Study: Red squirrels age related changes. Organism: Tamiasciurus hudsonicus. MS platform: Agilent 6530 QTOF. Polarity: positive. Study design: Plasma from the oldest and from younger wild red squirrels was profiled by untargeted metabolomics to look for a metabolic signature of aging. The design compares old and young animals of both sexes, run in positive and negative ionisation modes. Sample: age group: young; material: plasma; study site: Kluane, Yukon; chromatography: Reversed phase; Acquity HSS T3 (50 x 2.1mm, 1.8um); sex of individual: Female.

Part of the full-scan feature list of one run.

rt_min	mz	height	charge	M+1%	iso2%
15.76	437.218	3.4e3	-	-	-
15.76	477.210	2.4e3	1	26	-
15.79	143.961	6.8e3	-	-	-
15.79	143.032	2.5e3	-	-	-
15.81	315.138	3.6e3	-	-	-
15.82	252.158	2.7e3	-	-	-
15.84	235.164	4.3e3	1	19	-
15.85	143.995	2.9e3	-	-	-
15.86	186.983	2.5e3	-	-	-
15.91	359.198	8.8e3	1	26	7
15.93	272.186	5.2e3	1	22	96
15.96	477.212	2.5e3	-	-	-
15.97	237.146	3.5e3	-	-	-
16.01	244.191	1.0e4	1	19	-
16.01	266.173	1.2e4	1	16	-
16.01	226.181	7.9e3	1	21	-
16.05	149.004	3.1e3	-	-	-
16.06	245.116	5.4e3	1	16	-
16.06	363.096	3.0e3	1	22	-
16.07	223.133	7.6e3	-	-	-
16.07	309.079	3.3e3	-	-	-
16.08	493.206	4.3e3	1	24	-
16.09	471.224	2.3e3	-	-	-
16.10	295.190	4.8e3	1	23	-
16.11	277.143	1.0e4	1	16	-
16.11	255.161	5.9e3	1	22	-
16.11	140.986	2.3e3	-	-	-
16.12	237.148	6.7e3	1	17	-
16.14	207.136	3.5e3	-	-	-
16.15	527.211	4.7e3	1	28	30
16.15	185.154	2.4e3	-	-	-
16.16	547.218	3.2e3	1	33	-
16.17	569.201	3.3e3	1	37	-
16.17	186.985	2.8e3	-	-	-
16.17	941.212	2.4e3	-	-	-
16.19	571.236	1.4e4	1	28	8
16.28	348.275	8.6e3	1	25	-
16.28	287.133	3.3e3	-	-	-
16.29	309.113	4.0e3	-	-	-
16.30	143.961	6.9e3	-	-	-
16.31	250.178	1.2e4	1	19	-
16.35	183.079	2.9e3	-	-	-
16.36	421.275	5.1e3	1	34	-
16.37	515.297	5.8e3	1	32	10
16.39	568.276	2.5e3	1	43	-
16.40	573.232	1.4e4	1	34	10
16.40	551.251	1.1e4	1	32	8
16.40	777.694	7.3e3	1	16	-
16.40	375.218	5.8e3	1	28	-
16.40	589.200	2.4e3	-	-	-
16.47	129.983	2.5e3	-	-	-
16.49	140.986	2.4e3	-	-	-
16.51	137.062	2.7e3	-	-	-
16.51	457.246	1.4e4	1	26	7
16.51	537.271	7.5e3	1	29	9
16.51	559.252	5.3e3	1	29	-
16.51	137.060	3.5e3	-	-	-
16.51	510.157	3.1e3	-	-	-
16.51	474.271	2.5e3	-	-	-
16.52	457.244	1.3e4	1	29	8
16.52	248.100	7.4e3	2	29	-
16.52	511.163	4.3e3	1	33	26
16.52	541.196	2.7e3	1	38	-
16.52	495.194	2.4e3	-	-	-
16.56	376.270	5.1e3	1	28	-
16.56	277.179	3.6e3	1	23	-
16.56	168.983	3.4e3	-	-	-
16.57	171.139	2.3e3	-	-	-
16.58	193.121	3.2e3	-	-	-
16.58	140.995	2.5e3	-	-	-
16.64	387.181	1.3e4	1	27	5
16.65	404.207	6.9e3	1	26	-
16.69	289.177	3.1e3	-	-	-
16.70	140.991	2.8e3	-	-	-
16.72	195.137	1.0e4	1	16	-
16.72	227.165	7.7e3	1	14	-
16.72	213.149	2.8e3	1	23	-
16.73	167.076	2.5e3	-	-	-
16.73	253.147	2.5e3	-	-	-
16.73	129.983	2.4e3	-	-	-
16.74	235.133	4.8e3	1	20	-
16.76	271.089	3.6e3	-	-	-
16.76	240.069	2.6e3	-	-	-
16.76	401.247	5.1e3	1	29	-
16.76	263.131	3.6e3	-	-	-
16.78	194.118	9.7e3	-	-	-
16.78	201.185	3.8e3	1	19	-
16.80	223.166	1.1e4	-	-	-
16.81	140.987	2.4e3	-	-	-
16.81	97.969	7.1e3	-	-	-
16.82	197.093	3.8e3	1	18	-
16.83	176.115	5.6e3	-	-	-
16.84	197.096	3.4e3	-	-	-
16.88	279.159	3.1e3	1	17	-
16.90	257.116	3.7e3	1	22	-
16.91	235.134	3.4e3	1	25	-
16.91	479.228	4.2e3	1	27	12
16.92	457.244	4.4e3	1	27	-
16.94	140.994	2.8e3	-	-	-
16.96	288.291	3.1e3	1	21	-
16.96	262.075	1.4e4	-	-	-
16.97	284.056	5.2e3	1	30	-
17.00	107.029	3.6e3	-	-	-
17.00	221.151	2.3e3	-	-	-
17.01	169.158	3.8e3	1	17	-
17.01	192.073	2.4e3	2	38	-
17.01	367.174	1.0e4	1	21	5
17.02	200.025	2.5e3	-	-	-
17.03	168.983	3.7e3	-	-	-
17.07	162.625	2.5e3	-	-	-
17.09	142.966	6.0e3	-	-	-
17.09	324.245	3.3e3	1	30	-
17.11	350.988	2.4e3	-	-	-
17.11	348.990	2.6e3	-	-	-
17.13	289.142	2.7e3	-	-	-
17.14	383.170	3.3e3	1	30	15
17.16	201.185	3.8e3	1	23	-
17.16	257.173	3.5e3	1	16	-
17.17	223.167	8.5e3	1	19	-
17.18	140.994	2.6e3	-	-	-
17.19	274.275	1.1e4	1	21	-
17.21	426.247	4.3e3	-	-	-
17.21	129.982	2.6e3	-	-	-
17.21	259.095	2.6e3	-	-	-
17.23	386.256	2.9e3	-	-	-
17.26	143.960	8.1e3	-	-	-
17.26	276.200	6.1e3	-	-	-
17.27	140.994	2.9e3	-	-	-
17.27	443.235	2.5e3	1	33	-
17.28	207.136	4.1e3	1	24	-
17.28	185.154	2.8e3	1	18	-
17.29	272.258	2.6e3	-	-	-
17.31	193.123	3.0e3	-	-	-
17.32	318.301	2.4e3	-	-	-
17.33	371.183	3.4e3	1	28	-
17.34	143.032	2.4e3	-	-	-
17.35	371.187	3.2e3	1	30	-
17.35	349.202	2.8e3	-	-	-
17.37	182.985	1.2e4	-	-	-
17.38	335.187	2.3e3	-	-	-
17.46	300.200	1.6e4	1	23	9
17.47	333.168	1.6e4	1	19	-
17.47	311.187	1.5e4	1	24	4
17.47	201.184	3.7e3	1	16	-
17.47	334.171	3.6e3	-	-	-
17.47	143.993	3.3e3	-	-	-
17.47	183.172	3.0e3	1	18	-
17.48	223.167	1.1e4	1	17	-
17.48	230.248	7.7e3	1	16	-
17.48	289.143	2.5e3	1	25	-
17.52	214.253	2.4e3	1	19	-
17.53	137.542	3.0e3	-	-	-
17.53	312.069	2.5e3	-	-	-
17.54	158.055	1.5e4	2	21	-
17.54	149.060	1.2e4	1	13	-
17.54	279.056	6.0e3	-	-	-
17.54	234.590	5.7e3	2	36	-
17.54	217.084	5.1e3	1	23	-
17.54	326.044	2.7e3	1	24	-
17.54	140.993	2.7e3	-	-	-
17.55	193.122	3.1e3	-	-	-
17.57	209.153	2.3e3	-	-	-
17.58	143.960	8.6e3	-	-	-
17.59	249.150	4.5e3	-	-	-
17.59	277.180	3.8e3	1	25	-
17.59	317.177	3.8e3	-	-	-
17.60	290.269	1.1e4	1	23	5
17.60	227.166	2.6e3	-	-	-
17.61	405.228	2.8e3	1	35	-
17.62	274.274	4.1e3	-	-	-
17.64	430.317	3.3e3	1	26	-
17.65	372.275	3.9e3	-	-	-
17.66	143.995	3.2e3	-	-	-
17.66	334.296	2.9e3	-	-	-
17.67	409.164	2.7e3	1	31	-
17.72	249.183	4.8e3	1	15	-
17.72	194.149	4.7e3	-	-	-
17.73	541.226	1.2e4	1	27	8
17.79	186.087	2.4e3	2	24	-
17.80	251.164	1.2e4	1	15	-
17.80	233.154	7.6e3	1	18	-
17.80	140.994	3.2e3	-	-	-
17.80	149.004	2.6e3	-	-	-
17.81	315.196	3.9e3	1	26	-
17.81	355.190	4.7e3	1	25	-
17.82	344.280	3.6e3	-	-	-
17.83	279.100	8.0e3	-	-	-
17.83	225.093	3.0e3	-	-	-
17.84	295.192	7.0e3	1	23	-
17.85	158.998	1.3e4	-	-	-
17.85	295.190	7.5e3	1	21	-
17.85	317.179	4.5e3	-	-	-
17.87	96.962	3.9e3	-	-	-
17.87	143.032	2.5e3	-	-	-
17.88	230.248	1.1e4	1	16	-
17.90	389.199	2.3e3	-	-	-
17.91	743.310	6.7e3	1	38	11
17.92	140.991	2.9e3	-	-	-
17.93	699.285	2.9e3	-	-	-
17.94	129.983	2.7e3	-	-	-
